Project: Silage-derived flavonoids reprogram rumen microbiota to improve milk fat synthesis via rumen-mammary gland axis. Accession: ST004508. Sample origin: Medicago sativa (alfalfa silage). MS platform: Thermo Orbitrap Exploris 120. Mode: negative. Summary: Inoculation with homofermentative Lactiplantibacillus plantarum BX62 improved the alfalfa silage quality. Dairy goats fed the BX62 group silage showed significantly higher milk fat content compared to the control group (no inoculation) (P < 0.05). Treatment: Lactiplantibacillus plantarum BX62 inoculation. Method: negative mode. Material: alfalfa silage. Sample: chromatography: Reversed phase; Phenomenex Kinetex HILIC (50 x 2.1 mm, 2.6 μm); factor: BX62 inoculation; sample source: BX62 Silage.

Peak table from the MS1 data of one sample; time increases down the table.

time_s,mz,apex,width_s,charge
295,257.2111,1.3e6,4,-
296,779.4190,1.9e6,7,1
296,586.4816,1.0e6,2,-
296,375.2290,1.0e6,4,-
296,428.3363,9.8e5,3,-
296,404.2920,9.6e5,3,-
296,379.2139,2.2e6,8,-
296,460.9079,1.0e6,9,-
297,633.2695,2.3e6,3,1
297,451.3411,1.8e6,4,1
297,839.4036,4.5e6,8,1
297,750.3863,2.8e6,3,1
297,444.2775,2.7e6,5,1
297,411.1312,2.2e6,8,1
298,605.4398,3.0e6,13,1
298,563.4295,2.3e6,3,1
298,364.2839,1.5e6,3,1
298,371.1364,1.3e6,9,-
298,599.4075,1.2e6,3,1
298,291.1955,1.2e6,7,-
298,585.4135,1.1e6,5,-
298,314.2243,1.0e6,3,-
298,400.2606,1.4e6,3,1
298,641.4175,9.8e5,7,1
299,213.1850,6.2e6,3,1
299,607.2540,3.9e6,3,1
300,616.2531,1.4e6,7,2
300,182.9878,1.3e6,35,-
300,647.3772,1.1e6,5,1
300,404.1929,9.6e5,3,2
300,623.2487,9.5e5,2,1
300,413.2882,7.9e6,2,1
300,101.9332,4.3e6,22,1
300,607.4554,3.5e6,6,1
300,341.2681,2.9e6,2,1
300,507.3057,2.7e6,3,1
300,313.2733,1.6e6,3,-
300,703.4774,1.1e6,2,-
300,643.4342,1.1e6,6,-
300,587.4294,3.4e6,4,1
